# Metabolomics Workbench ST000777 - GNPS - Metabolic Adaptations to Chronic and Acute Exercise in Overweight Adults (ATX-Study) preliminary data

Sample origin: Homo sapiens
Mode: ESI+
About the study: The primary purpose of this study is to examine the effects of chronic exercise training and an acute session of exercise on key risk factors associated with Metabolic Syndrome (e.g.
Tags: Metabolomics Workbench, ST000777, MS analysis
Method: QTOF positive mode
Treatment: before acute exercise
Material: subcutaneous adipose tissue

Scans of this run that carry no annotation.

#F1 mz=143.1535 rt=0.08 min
• (59.061, 86)
• (60.049, 9)
• (84.078, 90)
• (101.033, 6)
• (101.104, 100)
• (102.087, 19)
• (125.100, 6)
• (125.113, 8)

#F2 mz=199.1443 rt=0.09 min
• (57.936, 10)
• (84.083, 7)
• (98.960, 14)
• (98.966, 3)
• (116.949, 6)
• (138.963, 9)
• (144.948, 3)
• (157.975, 35)
• (199.145, 100)

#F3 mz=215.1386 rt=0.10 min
• (69.961, 9)
• (71.942, 4)
• (89.033, 8)
• (112.925, 36)
• (113.951, 100)
• (131.958, 6)
• (154.933, 30)
• (154.977, 99)
• (156.004, 3)
• (173.127, 27)
• (196.946, 7)
• (198.127, 15)

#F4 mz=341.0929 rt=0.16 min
• (154.930, 5)
• (165.072, 6)
• (167.085, 3)
• (174.979, 4)
• (182.073, 7)
• (210.865, 3)
• (214.948, 5)
• (229.034, 4)
• (236.963, 3)
• (240.127, 2)
• (278.929, 5)
• (280.923, 19)
• (282.901, 5)
• (296.864, 3)
• (296.952, 6)
• (304.897, 6)
• (322.868, 4)
• (341.097, 100)

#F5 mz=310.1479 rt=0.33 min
• (88.108, 28)
• (117.012, 29)
• (129.929, 15)
• (136.981, 4)
• (152.009, 12)
• (154.002, 8)
• (181.081, 9)
• (189.981, 71)
• (265.164, 11)
• (293.110, 20)
• (293.165, 100)

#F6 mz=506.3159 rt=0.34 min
• (89.062, 3)
• (112.896, 3)
• (133.086, 11)
• (145.086, 6)
• (177.111, 4)
• (189.116, 3)
• (424.110, 3)
• (424.225, 8)
• (446.207, 9)
• (489.291, 90)
• (506.313, 100)

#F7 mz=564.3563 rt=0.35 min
• (136.940, 58)
• (137.943, 30)
• (202.971, 33)
• (218.942, 56)
• (284.972, 52)
• (285.972, 27)
• (292.875, 30)
• (300.942, 100)
• (301.951, 75)
• (317.921, 33)
• (383.950, 27)
• (398.919, 24)
• (399.928, 48)
• (465.956, 84)
• (466.769, 36)
• (481.927, 30)
• (482.927, 23)
• (547.337, 41)

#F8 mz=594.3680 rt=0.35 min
• (133.083, 5)
• (136.939, 37)
• (218.942, 35)
• (234.919, 41)
• (292.884, 4)
• (294.870, 7)
• (300.951, 13)
• (316.920, 84)
• (332.894, 14)
• (398.920, 29)
• (414.896, 27)
• (496.903, 100)
• (512.863, 6)
• (512.882, 3)
• (534.116, 4)
• (576.226, 7)
• (577.339, 14)
• (594.369, 48)

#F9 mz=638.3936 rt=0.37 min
• (114.892, 32)
• (136.938, 27)
• (218.948, 25)
• (278.896, 26)
• (292.876, 68)
• (294.871, 100)
• (316.923, 27)
• (376.933, 43)
• (392.910, 25)
• (458.875, 38)
• (474.845, 42)
• (540.211, 32)
• (540.712, 40)
• (540.885, 46)
• (540.941, 25)
• (556.856, 53)
• (621.352, 32)
• (638.395, 65)

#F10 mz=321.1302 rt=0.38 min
• (94.925, 4)
• (112.897, 4)
• (136.934, 18)
• (138.932, 100)
• (139.906, 5)
• (140.931, 46)
• (220.931, 54)
• (222.887, 13)
• (222.931, 31)
• (222.945, 5)
• (222.982, 5)
• (238.904, 52)
• (276.891, 10)

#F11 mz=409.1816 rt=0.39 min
• (112.895, 5)
• (114.892, 10)
• (136.939, 7)
• (176.871, 1)
• (210.874, 3)
• (212.871, 4)
• (212.970, 20)
• (234.916, 3)
• (236.920, 2)
• (289.064, 1)
• (308.844, 2)
• (310.847, 20)
• (310.902, 1)
• (310.950, 14)
• (311.117, 2)
• (334.892, 1)
• (348.898, 1)
• (409.181, 100)

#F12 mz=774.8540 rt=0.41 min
• (136.939, 37)
• (218.948, 15)
• (234.922, 24)
• (300.942, 63)
• (316.920, 84)
• (332.896, 34)
• (340.892, 26)
• (398.929, 24)
• (414.901, 34)
• (480.926, 13)
• (496.900, 100)
• (512.885, 31)
• (578.913, 57)
• (594.881, 86)
• (610.850, 24)
• (676.878, 39)
• (714.757, 26)
• (774.863, 97)

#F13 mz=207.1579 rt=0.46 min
• (58.068, 100)
• (59.054, 6)
• (73.066, 74)
• (131.106, 50)

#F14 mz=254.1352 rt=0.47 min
• (84.083, 4)
• (212.148, 2)
• (219.123, 9)
• (237.151, 17)
• (254.136, 100)

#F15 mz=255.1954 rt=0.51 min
• (74.931, 6)
• (88.023, 100)
• (88.053, 7)
• (95.091, 22)
• (97.066, 11)
• (121.104, 16)
• (150.093, 18)
• (160.078, 14)
• (167.110, 19)
• (178.086, 74)
• (179.106, 10)
• (179.138, 10)
• (195.046, 15)
• (195.133, 15)
• (211.084, 5)
• (219.172, 27)
• (237.192, 26)
• (255.193, 41)

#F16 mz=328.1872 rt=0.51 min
• (89.058, 1)
• (133.088, 3)
• (153.071, 1)
• (174.990, 2)
• (175.987, 1)
• (177.112, 2)
• (195.036, 2)
• (223.072, 23)
• (224.059, 3)
• (241.077, 2)
• (269.113, 22)
• (275.207, 4)
• (283.173, 2)
• (293.166, 2)
• (293.201, 2)
• (311.140, 1)
• (311.164, 14)
• (328.185, 100)

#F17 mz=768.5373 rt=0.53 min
• (376.259, 100)
• (393.286, 66)
• (751.510, 14)
• (768.536, 19)

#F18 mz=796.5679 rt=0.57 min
• (376.259, 44)
• (409.162, 37)
• (410.164, 36)
• (421.317, 100)
• (796.570, 13)

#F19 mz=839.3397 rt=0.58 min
• (425.137, 34)
• (453.167, 100)
• (463.363, 60)
• (464.367, 51)
• (839.336, 20)

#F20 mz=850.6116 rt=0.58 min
• (376.259, 18)
• (414.209, 6)
• (415.212, 4)
• (475.362, 100)
• (790.459, 16)
• (850.612, 13)

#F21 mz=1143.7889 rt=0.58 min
• (376.259, 71)
• (393.285, 100)
• (751.509, 31)
• (768.535, 84)
• (1143.781, 30)

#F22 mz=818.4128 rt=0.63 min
• (119.084, 20)
• (135.080, 7)
• (281.142, 14)
• (387.179, 64)
• (404.190, 5)
• (404.204, 9)
• (404.221, 7)
• (415.211, 100)
• (415.233, 9)
• (432.230, 56)
• (524.099, 5)
• (758.111, 13)
• (818.408, 52)

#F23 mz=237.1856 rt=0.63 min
• (58.067, 2)
• (59.069, 1)
• (86.098, 25)
• (87.101, 22)
• (88.104, 4)
• (237.187, 100)

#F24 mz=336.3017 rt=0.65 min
• (86.097, 11)
• (102.128, 16)
• (235.181, 100)

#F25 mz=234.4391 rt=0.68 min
• (58.066, 4)
• (86.097, 100)
• (111.037, 8)
• (113.952, 29)
• (131.961, 16)
• (155.072, 14)
• (173.085, 5)
• (174.009, 23)
• (199.105, 11)
• (199.122, 7)
• (199.168, 7)
• (205.142, 15)
• (217.110, 59)
• (217.125, 8)

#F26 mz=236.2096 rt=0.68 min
• (58.068, 8)
• (86.098, 100)
• (87.101, 65)

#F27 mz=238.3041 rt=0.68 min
• (58.068, 3)
• (59.069, 3)
• (86.099, 71)
• (87.100, 100)
• (88.104, 28)
• (155.085, 8)

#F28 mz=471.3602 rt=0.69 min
• (86.098, 8)
• (87.101, 4)
• (235.180, 60)
• (236.184, 100)
• (237.187, 59)

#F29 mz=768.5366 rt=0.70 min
• (376.259, 100)
• (393.285, 51)
• (751.517, 9)
• (768.539, 20)

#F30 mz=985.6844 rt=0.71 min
• (235.180, 100)
• (610.432, 87)
• (985.687, 30)

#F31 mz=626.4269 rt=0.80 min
• (86.102, 6)
• (235.181, 100)
• (626.419, 24)
• (626.436, 11)

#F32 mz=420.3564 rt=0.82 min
• (88.113, 28)
• (107.087, 1)
• (187.100, 2)
• (195.114, 5)
• (255.997, 4)
• (290.129, 3)
• (297.007, 3)
• (313.010, 11)
• (325.040, 16)
• (333.196, 2)
• (335.151, 1)
• (337.193, 3)
• (337.224, 3)
• (355.089, 5)
• (359.989, 1)
• (360.196, 13)
• (385.295, 3)
• (420.360, 100)

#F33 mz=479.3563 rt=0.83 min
• (88.113, 14)
• (308.201, 2)
• (359.175, 1)
• (359.204, 1)
• (374.250, 1)
• (392.254, 4)
• (419.195, 1)
• (419.213, 3)
• (434.183, 2)
• (444.323, 1)
• (447.188, 1)
• (477.842, 1)
• (479.358, 100)

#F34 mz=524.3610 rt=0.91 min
• (85.100, 7)
• (88.114, 2)
• (89.061, 2)
• (105.069, 32)
• (106.070, 8)
• (119.048, 4)
• (133.089, 7)
• (177.114, 5)
• (267.116, 3)
• (351.133, 15)
• (366.138, 23)
• (387.165, 16)
• (507.217, 15)
• (507.227, 15)
• (515.853, 22)
• (524.360, 100)

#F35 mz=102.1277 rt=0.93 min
• (60.048, 47)
• (60.085, 19)
• (102.130, 100)

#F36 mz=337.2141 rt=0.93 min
• (59.063, 39)
• (102.130, 60)
• (183.111, 34)
• (216.943, 25)
• (216.953, 100)
• (235.189, 39)
• (236.183, 72)
• (276.965, 42)

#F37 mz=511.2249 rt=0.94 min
• (91.049, 1)
• (91.060, 3)
• (119.087, 6)
• (175.013, 1)
• (215.051, 6)
• (315.092, 2)
• (330.877, 1)
• (390.906, 5)
• (393.132, 6)
• (393.152, 20)
• (433.165, 11)
• (433.185, 4)
• (494.092, 5)
• (511.226, 100)

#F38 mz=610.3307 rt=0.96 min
• (100.112, 6)
• (119.084, 1)
• (235.181, 11)
• (266.997, 2)
• (355.073, 3)
• (393.150, 6)
• (433.172, 6)
• (511.224, 39)
• (550.174, 2)
• (566.139, 1)
• (610.328, 100)

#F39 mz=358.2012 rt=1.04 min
• (149.028, 16)
• (205.083, 10)
• (229.046, 3)
• (256.968, 17)
• (313.145, 39)
• (341.092, 100)
• (358.199, 58)

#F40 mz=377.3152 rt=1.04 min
• (98.976, 3)
• (217.056, 3)
• (256.965, 100)
• (261.048, 4)
• (303.190, 4)
• (317.027, 4)
• (377.317, 15)

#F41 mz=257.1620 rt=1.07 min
• (54.991, 4)
• (89.035, 7)
• (98.972, 3)
• (98.978, 15)
• (102.089, 10)
• (112.923, 11)
• (134.089, 3)
• (154.936, 3)
• (155.120, 13)
• (173.126, 13)
• (196.916, 21)
• (240.144, 49)
• (257.163, 100)

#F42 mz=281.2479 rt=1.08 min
• (57.073, 12)
• (58.078, 8)
• (100.977, 6)
• (121.028, 7)
• (123.031, 5)
• (149.024, 46)
• (150.026, 78)
• (151.029, 100)
• (159.017, 8)
• (160.998, 5)
• (206.088, 4)
• (207.091, 13)
• (221.057, 6)
• (221.123, 4)
• (239.159, 5)
• (245.225, 4)
• (263.234, 4)
• (264.136, 5)

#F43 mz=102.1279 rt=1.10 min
• (60.047, 57)
• (60.084, 21)
• (102.130, 100)

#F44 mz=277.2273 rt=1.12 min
• (86.098, 27)
• (98.977, 14)
• (98.988, 5)
• (156.931, 1)
• (157.018, 24)
• (157.047, 4)
• (217.078, 4)
• (277.228, 100)

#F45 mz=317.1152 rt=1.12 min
• (81.069, 2)
• (121.101, 10)
• (256.962, 59)
• (264.238, 11)
• (282.253, 41)
• (300.267, 21)
• (317.111, 100)

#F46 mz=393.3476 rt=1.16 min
• (292.201, 3)
• (293.187, 3)
• (302.185, 6)
• (376.259, 100)
• (393.346, 15)

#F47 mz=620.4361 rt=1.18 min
• (88.115, 6)
• (133.089, 3)
• (233.191, 3)
• (277.221, 1)
• (456.176, 2)
• (491.286, 2)
• (523.432, 3)
• (540.451, 20)
• (603.401, 15)
• (603.434, 1)
• (620.435, 100)

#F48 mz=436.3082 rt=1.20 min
• (88.117, 4)
• (89.061, 8)
• (217.056, 9)
• (261.053, 14)
• (291.231, 4)
• (334.144, 15)
• (376.252, 39)
• (377.135, 16)
• (391.243, 25)
• (427.793, 37)
• (427.809, 15)
• (436.303, 100)

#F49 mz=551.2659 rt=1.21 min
• (59.063, 6)
• (119.085, 4)
• (272.256, 4)
• (534.258, 11)
• (551.264, 100)

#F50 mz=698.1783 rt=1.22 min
• (521.133, 12)
• (521.149, 5)
• (594.161, 15)
• (594.184, 10)
• (638.155, 100)
• (656.162, 7)
• (698.175, 60)

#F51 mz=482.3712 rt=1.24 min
• (59.065, 32)
• (184.076, 8)
• (227.200, 100)
• (297.147, 5)
• (390.244, 18)
• (449.302, 13)
• (465.357, 7)
• (482.372, 36)

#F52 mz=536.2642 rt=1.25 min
• (105.068, 64)
• (147.065, 81)
• (256.971, 54)
• (279.133, 89)
• (281.044, 78)
• (301.146, 12)
• (371.976, 26)
• (415.940, 14)
• (415.956, 100)
• (503.119, 60)
• (519.224, 15)
• (519.240, 66)
• (519.258, 46)

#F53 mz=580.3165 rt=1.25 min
• (88.075, 15)
• (88.114, 100)
• (440.138, 22)
• (443.150, 11)
• (484.112, 70)

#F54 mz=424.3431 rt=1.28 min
• (88.115, 13)
• (133.084, 8)
• (239.153, 73)
• (424.337, 100)

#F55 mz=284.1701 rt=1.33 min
• (73.033, 10)
• (88.114, 6)
• (89.062, 19)
• (103.972, 5)
• (114.963, 8)
• (133.083, 13)
• (163.032, 8)
• (164.032, 4)
• (239.147, 100)
• (267.145, 57)
• (267.192, 11)
• (284.172, 70)

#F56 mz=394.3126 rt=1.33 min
• (83.087, 6)
• (88.111, 4)
• (100.115, 18)
• (195.122, 17)
• (227.200, 42)
• (229.932, 9)
• (268.133, 10)
• (303.188, 20)
• (333.972, 26)
• (377.234, 6)
• (377.265, 100)
• (377.296, 12)
• (394.308, 24)

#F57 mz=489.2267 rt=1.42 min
• (105.068, 100)

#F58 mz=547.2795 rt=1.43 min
• (89.064, 10)
• (133.086, 12)
• (165.094, 4)
• (209.121, 9)
• (247.208, 19)
• (248.205, 10)
• (292.238, 17)
• (383.141, 29)
• (403.241, 23)
• (404.229, 6)
• (404.243, 16)
• (425.156, 12)
• (427.155, 6)
• (487.106, 9)
• (529.376, 44)
• (530.374, 100)
• (530.401, 6)
• (547.275, 43)

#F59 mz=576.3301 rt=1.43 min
• (88.114, 30)
• (479.385, 9)
• (496.409, 3)
• (496.435, 5)
• (576.331, 100)

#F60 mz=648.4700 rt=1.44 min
• (133.093, 3)
• (177.111, 1)
• (631.436, 22)
• (648.473, 100)

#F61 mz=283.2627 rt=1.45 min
• (79.058, 4)
• (89.112, 9)
• (102.969, 60)
• (114.963, 59)
• (163.028, 61)
• (171.029, 31)
• (223.051, 7)
• (225.099, 53)
• (227.085, 7)
• (253.092, 57)
• (283.260, 100)

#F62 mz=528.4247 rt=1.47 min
• (88.109, 23)
• (88.118, 25)
• (102.128, 22)
• (387.282, 100)
• (387.302, 11)
• (431.225, 33)
• (511.248, 18)

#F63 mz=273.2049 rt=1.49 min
• (69.072, 11)
• (115.078, 11)
• (143.068, 19)
• (166.080, 17)
• (231.131, 27)
• (255.156, 4)
• (256.228, 4)
• (258.128, 100)

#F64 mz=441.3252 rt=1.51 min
• (59.064, 5)
• (88.111, 10)
• (172.941, 11)
• (211.094, 5)
• (216.952, 15)
• (258.940, 6)
• (259.935, 6)
• (315.170, 12)
• (320.978, 41)
• (336.994, 25)
• (441.328, 100)

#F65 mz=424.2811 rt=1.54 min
• (155.012, 15)
• (218.940, 4)
• (239.147, 33)
• (241.925, 6)
• (253.253, 20)
• (338.969, 7)
• (407.255, 100)
• (407.279, 4)
• (407.329, 37)

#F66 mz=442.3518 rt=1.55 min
• (88.112, 100)
• (100.105, 8)
• (100.115, 41)
• (102.132, 33)
• (133.075, 76)
• (155.010, 31)
• (313.127, 44)
• (323.225, 15)
• (327.292, 59)
• (360.180, 31)
• (382.040, 16)
• (407.312, 50)
• (425.269, 51)
• (425.321, 17)

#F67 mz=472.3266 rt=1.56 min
• (57.070, 1)
• (88.119, 2)
• (89.064, 5)
• (121.067, 3)
• (133.090, 2)
• (165.085, 2)
• (233.185, 4)
• (315.188, 20)
• (455.345, 15)
• (472.325, 100)

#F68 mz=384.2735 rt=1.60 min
• (57.077, 3)
• (73.035, 9)
• (88.117, 4)
• (93.078, 1)
• (100.115, 3)
• (113.136, 3)
• (121.064, 4)
• (165.090, 5)
• (217.963, 2)
• (227.121, 14)
• (227.135, 2)
• (233.197, 4)
• (255.122, 28)
• (262.001, 4)
• (384.276, 100)

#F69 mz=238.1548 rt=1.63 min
• (68.011, 3)
• (87.043, 4)
• (221.094, 23)
• (238.154, 100)

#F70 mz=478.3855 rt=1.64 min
• (88.114, 100)

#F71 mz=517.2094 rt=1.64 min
• (73.036, 5)
• (517.205, 100)

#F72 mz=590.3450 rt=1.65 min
• (88.114, 38)
• (486.209, 7)
• (510.441, 5)
• (590.348, 100)

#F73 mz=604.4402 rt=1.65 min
• (60.083, 1)
• (88.116, 1)
• (89.061, 3)
• (101.118, 1)
• (102.129, 5)
• (121.065, 1)
• (133.085, 2)
• (147.081, 1)
• (177.112, 5)
• (261.219, 1)
• (265.162, 2)
• (305.244, 2)
• (447.263, 4)
• (544.234, 2)
• (587.398, 5)
• (587.424, 11)
• (604.440, 100)

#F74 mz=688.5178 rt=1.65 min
• (89.062, 1)
• (133.092, 1)
• (184.073, 2)
• (503.306, 8)
• (503.375, 4)
• (570.194, 13)
• (671.505, 20)
• (688.513, 100)
